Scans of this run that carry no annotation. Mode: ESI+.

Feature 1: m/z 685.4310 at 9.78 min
M/Z          height
=========================
685.207      12
685.433      999

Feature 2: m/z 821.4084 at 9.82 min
M/Z          height
=========================
685.290      56
685.434      999
686.436      520
687.432      106

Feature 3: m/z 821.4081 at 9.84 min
M/Z          height
=========================
216.920      54
226.949      79
685.433      999
686.332      46
686.430      385
687.438      115

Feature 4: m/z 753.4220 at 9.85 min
M/Z          height
=========================
158.935      42
158.969      94
200.946      53
216.919      141
218.918      83
226.901      53
226.943      114
311.025      52
336.927      51
495.267      72
551.331      59
615.509      55
685.185      53
685.434      999
686.215      48
686.440      491
687.423      125
726.483      52

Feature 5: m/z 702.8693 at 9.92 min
M/Z          height
=========================
158.962      324
226.949      999
227.953      101
294.939      117
362.927      92
430.919      70

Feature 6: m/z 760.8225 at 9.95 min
M/Z          height
=========================
101.070      171
153.090      63
158.937      55
158.963      451
184.043      59
184.071      138
200.945      102
216.922      524
218.921      87
226.950      999
227.947      93
244.987      63
256.907      58
280.999      58
284.960      56
294.938      90
310.974      55
315.008      75
352.898      178
354.869      87
360.981      58
362.911      116
421.114      71
421.858      59
490.866      68
496.915      56

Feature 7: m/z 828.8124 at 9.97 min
M/Z          height
=========================
135.002      56
136.007      52
158.963      142
166.117      50
200.949      130
216.924      587
218.919      147
226.949      999
257.106      52
270.969      67
284.910      77
294.927      52
336.877      66
336.926      64
352.838      92
352.885      79
353.058      68
354.900      100
362.918      132
382.973      51
420.889      75
422.866      113
488.879      77
531.383      60
825.413      55

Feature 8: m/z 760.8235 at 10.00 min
M/Z          height
=========================
101.069      95
158.961      243
174.961      47
184.071      139
200.952      155
211.085      50
216.921      443
218.919      171
226.951      999
227.956      93
284.916      51
294.939      59
311.846      51
352.762      48
352.887      126
354.909      50
362.923      70
372.038      49
398.860      47
420.883      130
422.950      73
673.487      47

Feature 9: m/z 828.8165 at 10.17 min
M/Z          height
=========================
132.989      58
135.001      88
158.963      183
160.028      73
176.066      51
200.942      139
216.872      67
216.919      532
217.034      54
217.914      58
218.915      285
226.951      999
227.950      72
270.974      118
284.890      81
285.000      53
287.997      52
294.932      102
336.794      64
336.930      79
352.905      207
354.896      137
362.899      67
362.923      90
363.925      59
420.885      62
716.545      54
825.552      54

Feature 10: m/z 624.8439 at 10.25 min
M/Z          height
=========================
132.964      43
135.000      42
158.962      391
159.966      66
200.950      48
206.972      48
216.853      45
216.897      158
216.923      304
218.888      44
218.916      80
226.906      48
226.951      355
282.820      42
291.937      53
331.946      58
340.348      42
351.970      43
365.967      50
393.845      43
477.832      42
477.976      79
539.999      248
541.013      51
557.986      71
622.022      999
623.041      171

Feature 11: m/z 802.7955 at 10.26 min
M/Z          height
=========================
135.002      101
158.964      277
200.954      47
216.935      44
226.890      44
226.950      999
268.954      73
270.971      70
294.936      85
362.929      95
430.893      64
430.926      85
460.881      48

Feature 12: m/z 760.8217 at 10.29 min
M/Z          height
=========================
146.983      49
150.927      47
158.965      138
184.070      271
200.949      140
216.920      579
217.937      47
218.929      55
226.949      999
235.971      45
243.946      47
252.864      56
270.968      59
286.914      72
294.945      92
324.003      47
352.891      130
354.865      55
354.895      94
362.907      51
420.857      59
420.885      90
430.902      59
598.815      49

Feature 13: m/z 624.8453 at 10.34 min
M/Z          height
=========================
148.937      53
158.958      185
200.953      81
216.922      391
218.916      156
226.953      483
284.905      66
331.924      42
331.954      56
340.341      62
353.967      63
370.931      44
393.956      66
477.970      81
539.953      85
539.995      172
540.028      141
541.035      62
558.015      80
621.910      81
622.032      999
622.958      64
623.042      149

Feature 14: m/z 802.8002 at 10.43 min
M/Z          height
=========================
135.002      64
158.963      171
200.954      224
216.915      64
226.949      999
227.913      53
227.949      81
228.960      48
231.104      46
244.973      50
255.933      41
258.922      67
260.951      59
268.961      50
270.944      56
270.978      127
294.936      77
306.884      46
329.220      45
352.914      52
362.928      79
392.889      47
430.912      116
464.964      47
734.519      42

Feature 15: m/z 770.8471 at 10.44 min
M/Z          height
=========================
158.963      272
200.952      49
226.949      999
294.944      77
362.927      156
430.915      94

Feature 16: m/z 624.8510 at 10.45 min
M/Z          height
=========================
156.981      52
158.951      102
158.967      190
200.950      89
216.919      222
218.913      105
226.905      51
226.952      562
238.919      45
282.972      49
284.932      49
294.907      53
331.954      125
333.958      65
352.916      61
393.943      98
455.993      70
457.994      44
475.978      45
477.981      69
539.944      62
540.002      132
540.989      49
558.013      102
621.740      45
621.942      90
622.025      999
623.029      107

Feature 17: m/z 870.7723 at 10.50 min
M/Z          height
=========================
158.965      230
200.955      176
226.916      114
226.951      999
228.958      53
242.951      55
243.937      51
270.980      80
294.927      103
295.100      79
324.899      50
336.928      51
340.957      72
362.926      310
392.879      89
430.912      207
460.856      101
498.891      66
829.044      52

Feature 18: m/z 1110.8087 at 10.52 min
M/Z          height
=========================
158.968      182
216.918      93
226.951      999
294.913      69
294.944      74
298.021      61
352.903      58
362.925      244
394.872      64
404.903      80
420.867      123
430.833      58
430.915      523
431.933      68
434.866      57
472.875      69
498.865      121
498.898      226
566.791      79
566.893      268
624.821      70
634.853      121
634.883      155
639.051      58
702.858      102
770.823      102
930.420      75
949.187      68

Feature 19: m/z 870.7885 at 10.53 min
M/Z          height
=========================
158.944      86
200.951      138
226.950      999
227.954      65
228.954      59
270.978      108
294.928      76
314.134      44
324.894      63
362.858      75
362.917      167
420.896      52
430.909      129
498.880      51
566.910      48

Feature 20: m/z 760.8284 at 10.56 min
M/Z          height
=========================
132.986      66
134.994      73
158.964      218
175.037      51
184.075      62
192.017      54
200.954      95
216.922      534
218.919      114
219.097      51
226.950      999
265.967      104
268.956      58
270.978      97
336.902      104
350.971      47
352.892      137
354.898      56
420.887      118
422.845      73
422.889      57
438.895      49
714.495      54

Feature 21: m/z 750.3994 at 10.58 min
M/Z          height
=========================
134.999      45
158.964      50
216.922      65
226.948      199
270.946      41
270.978      119
709.254      74
709.377      999
710.384      436
711.286      98
711.377      453
712.377      158
713.396      45

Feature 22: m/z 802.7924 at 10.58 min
M/Z          height
=========================
119.084      41
134.990      48
158.961      267
200.949      136
226.950      999
270.970      121
294.933      116
336.934      40
352.892      41
362.924      62
363.918      56
367.193      46
394.858      41
404.890      42
430.903      114
800.659      40

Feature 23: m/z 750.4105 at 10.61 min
M/Z          height
=========================
135.004      83
158.967      55
216.920      65
226.951      224
270.977      69
693.348      42
709.186      53
709.381      999
710.267      57
710.384      478
711.380      366
712.375      190

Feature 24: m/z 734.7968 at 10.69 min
M/Z          height
=========================
135.001      102
150.935      40
158.962      324
191.077      44
200.945      52
216.922      50
226.950      999
228.958      61
252.975      49
270.977      59
294.876      55
294.937      69
296.996      65
336.977      40
350.324      72
362.930      129
392.878      50
395.021      52
673.484      69

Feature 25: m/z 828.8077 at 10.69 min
M/Z          height
=========================
135.005      48
158.948      48
158.969      56
216.923      453
218.920      171
226.952      999
268.939      60
270.976      122
294.939      116
320.964      49
324.898      60
352.807      45
352.849      45
352.892      146
352.930      50
354.892      81
362.902      60
404.915      62
404.958      49
420.890      85
422.880      87
430.904      58
430.935      46
488.842      56
488.878      81
498.908      50

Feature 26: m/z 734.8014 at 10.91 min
M/Z          height
=========================
158.964      126
184.072      81
189.048      43
200.948      51
216.921      50
226.950      999
256.967      84
294.941      55
295.941      50
324.886      84
362.924      112
392.876      67
396.019      50

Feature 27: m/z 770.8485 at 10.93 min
M/Z          height
=========================
158.962      141
226.948      999
294.935      91
362.926      160
430.907      54

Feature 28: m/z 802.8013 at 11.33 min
M/Z          height
=========================
158.963      252
226.951      999
227.957      52
270.978      57
294.936      125
325.025      43
362.926      122
392.840      53
392.884      79
406.994      49
430.909      75
462.992      42
569.118      45

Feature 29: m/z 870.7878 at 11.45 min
M/Z          height
=========================
134.998      72
158.967      200
176.065      76
200.952      76
226.951      999
256.972      48
294.942      105
362.916      165
420.850      44
430.912      208
442.794      48
442.854      62
460.837      46
460.874      64

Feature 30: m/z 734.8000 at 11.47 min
M/Z          height
=========================
134.989      62
158.959      162
190.040      82
200.952      116
226.950      999
227.952      61
257.939      45
294.924      77
300.896      47
329.036      52
362.927      113
399.176      52
498.919      45
566.897      76

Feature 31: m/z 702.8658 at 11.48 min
M/Z          height
=========================
158.962      406
226.950      999
294.939      88
362.889      63
362.925      111

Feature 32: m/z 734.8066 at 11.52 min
M/Z          height
=========================
158.926      48
158.960      327
162.995      46
186.999      46
200.958      79
226.896      47
226.954      999
228.952      92
256.886      72
294.937      91
324.898      58
362.930      119
392.868      45
430.913      47
471.337      47
669.529      55

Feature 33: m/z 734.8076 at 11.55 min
M/Z          height
=========================
134.983      46
158.929      55
158.962      362
175.036      52
184.057      51
226.949      999
256.932      46
256.960      87
299.012      53
351.338      50
362.931      135
395.233      49
430.913      52
595.010      52

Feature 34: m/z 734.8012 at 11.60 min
M/Z          height
=========================
135.001      62
158.962      471
184.064      60
200.937      55
200.956      69
226.950      999
238.948      63
258.023      48
294.940      127
322.971      53
324.872      47
325.009      48
329.235      83
332.880      60
362.886      48
362.928      110
430.921      58
668.973      57

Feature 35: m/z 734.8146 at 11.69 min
M/Z          height
=========================
158.964      157
226.948      999
258.947      54
270.980      104
294.933      89
324.926      44
326.951      48
340.151      47
362.925      57
392.898      44
415.890      42
430.910      84

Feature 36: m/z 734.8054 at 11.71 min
M/Z          height
=========================
132.970      74
132.988      59
158.963      385
226.949      999
283.022      67
294.933      118
324.904      55
350.343      107
362.923      107
430.929      54
460.901      70
602.533      55

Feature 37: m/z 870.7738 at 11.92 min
M/Z          height
=========================
158.942      97
158.964      133
226.950      999
227.946      93
256.955      149
294.935      190
312.048      79
362.905      89
364.923      52
392.843      53
402.982      58
430.894      59
465.328      70

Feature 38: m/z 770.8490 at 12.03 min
M/Z          height
=========================
158.962      171
226.951      999
294.940      88
362.925      110
430.922      52

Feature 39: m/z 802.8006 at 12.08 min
M/Z          height
=========================
158.902      52
158.960      306
190.912      49
200.960      98
226.952      999
227.948      63
232.886      50
285.021      48
294.935      119
324.903      72
325.902      58
326.897      70
327.992      59
340.041      52
362.935      263
395.917      54
430.879      57
465.217      54

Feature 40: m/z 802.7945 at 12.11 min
M/Z          height
=========================
135.002      70
158.964      304
200.951      130
226.951      999
243.945      119
259.913      44
270.979      62
294.934      67
339.286      49
362.928      145
379.916      57
430.912      51
461.877      43
498.845      43
498.920      45

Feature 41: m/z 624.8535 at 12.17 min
M/Z          height
=========================
158.965      170
175.956      45
200.951      174
216.921      132
218.921      85
226.952      245
393.976      56
415.926      46
475.990      57
477.985      67
540.014      152
558.022      55
621.904      70
622.030      999
623.032      284

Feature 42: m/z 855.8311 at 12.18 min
M/Z          height
=========================
133.084      43
158.958      238
200.954      68
226.895      57
226.951      999
227.957      59
228.964      45
243.944      209
246.907      50
294.944      121
310.911      59
311.929      81
362.921      91
378.921      119
388.849      55
430.917      63
446.904      59
447.898      134
448.855      54
488.880      56
498.878      45
514.784      45
600.508      43
673.508      51
808.562      48

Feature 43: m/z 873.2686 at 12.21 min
M/Z          height
=========================
158.964      359
200.948      95
226.952      999
227.954      43
294.929      85
326.873      50
336.910      68
362.874      60
362.923      273
430.917      328
431.925      51
462.854      46
498.897      66
566.897      54
625.488      47
808.585      76

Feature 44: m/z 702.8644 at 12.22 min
M/Z          height
=========================
158.963      207
184.072      41
226.950      999
227.953      42
362.923      103
430.908      50

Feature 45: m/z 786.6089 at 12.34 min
M/Z          height
=========================
184.073      999
226.953      106

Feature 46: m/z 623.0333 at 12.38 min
M/Z          height
=========================
125.989      66
168.007      64
206.961      51
267.939      57
274.918      57
291.938      81
309.950      65
329.953      73
331.952      182
333.941      48
351.960      141
352.944      54
371.970      57
393.971      283
394.976      49
395.949      63
411.964      45
413.973      154
415.973      127
455.986      280
457.974      67
475.987      187
477.982      359
479.002      55
540.004      769
541.007      104
558.012      244
623.031      999

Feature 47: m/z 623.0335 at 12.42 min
M/Z          height
=========================
204.975      51
274.934      77
289.942      120
290.926      48
311.952      53
331.952      221
333.947      65
351.953      74
353.951      56
354.939      56
373.969      62
393.970      249
395.951      60
411.986      65
413.980      145
415.972      122
455.987      247
457.948      72
457.985      100
475.997      224
477.909      59
477.987      545
478.979      54
540.006      999
541.007      158
558.015      368
559.032      65
623.032      961

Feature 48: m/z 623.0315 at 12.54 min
M/Z          height
=========================
247.933      49
248.973      43
287.944      45
289.942      99
331.953      129
333.950      49
351.964      92
352.945      41
353.959      42
393.967      187
413.978      171
415.970      167
455.987      168
457.981      48
475.991      225
477.989      352
540.005      999
541.004      91
558.019      307
559.022      41
623.031      775

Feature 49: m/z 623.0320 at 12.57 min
M/Z          height
=========================
125.991      64
204.967      42
247.936      57
289.939      77
291.936      48
329.956      61
331.949      118
349.962      45
351.955      73
353.953      59
373.966      48
393.968      267
395.968      46
413.976      119
415.971      197
455.991      193
457.972      45
475.992      208
477.990      405
478.979      46
539.904      66
540.006      999
541.006      100
558.013      280
623.033      848

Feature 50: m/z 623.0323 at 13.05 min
M/Z          height
=========================
287.945      43
289.944      70
290.923      49
309.950      42
329.957      40
331.952      135
333.949      47
351.958      121
353.953      48
393.969      264
395.967      52
413.975      132
415.972      146
455.989      232
457.984      71
475.992      247
477.989      358
540.006      999
541.009      149
558.018      341
623.032      917

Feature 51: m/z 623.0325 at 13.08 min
M/Z          height
=========================
269.936      52
287.948      54
289.945      80
290.931      55
291.939      48
329.960      66
331.955      118
333.953      46
349.966      47
351.961      80
353.956      55
371.969      44
373.959      49
393.967      189
413.979      169
415.974      150
455.986      186
457.987      56
475.996      231
477.989      445
478.988      52
540.008      999
541.008      125
558.017      324
623.033      869

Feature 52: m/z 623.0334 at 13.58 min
M/Z          height
=========================
269.938      45
287.950      55
289.942      69
290.932      41
291.939      60
309.952      44
311.949      43
329.960      47
331.952      140
333.947      45
351.958      70
353.954      66
373.961      51
393.971      255
395.969      46
413.979      147
415.974      170
455.986      220
457.984      96
475.993      262
477.989      375
478.977      47
540.006      999
541.008      164
558.015      313
623.032      811

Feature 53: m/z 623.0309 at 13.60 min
M/Z          height
=========================
269.937      42
274.934      41
287.947      69
289.943      99
290.926      43
291.940      41
309.953      41
329.953      50
331.954      153
333.950      52
351.960      99
352.945      46
353.955      66
354.942      45
373.965      50
393.969      273
395.969      52
413.978      153
415.969      153
455.987      182
457.982      62
475.992      242
477.988      453
478.991      68
540.004      999
541.003      132
558.015      343
623.032      885

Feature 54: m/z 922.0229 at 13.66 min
M/Z          height
=========================
301.133      65
423.743      48
677.963      51
922.014      999

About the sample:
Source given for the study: animalia
Mass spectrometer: maXis
Preparation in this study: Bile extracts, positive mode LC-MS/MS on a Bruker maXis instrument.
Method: positive mode LC-MS/MS, maXis
Material: bile
Dataset: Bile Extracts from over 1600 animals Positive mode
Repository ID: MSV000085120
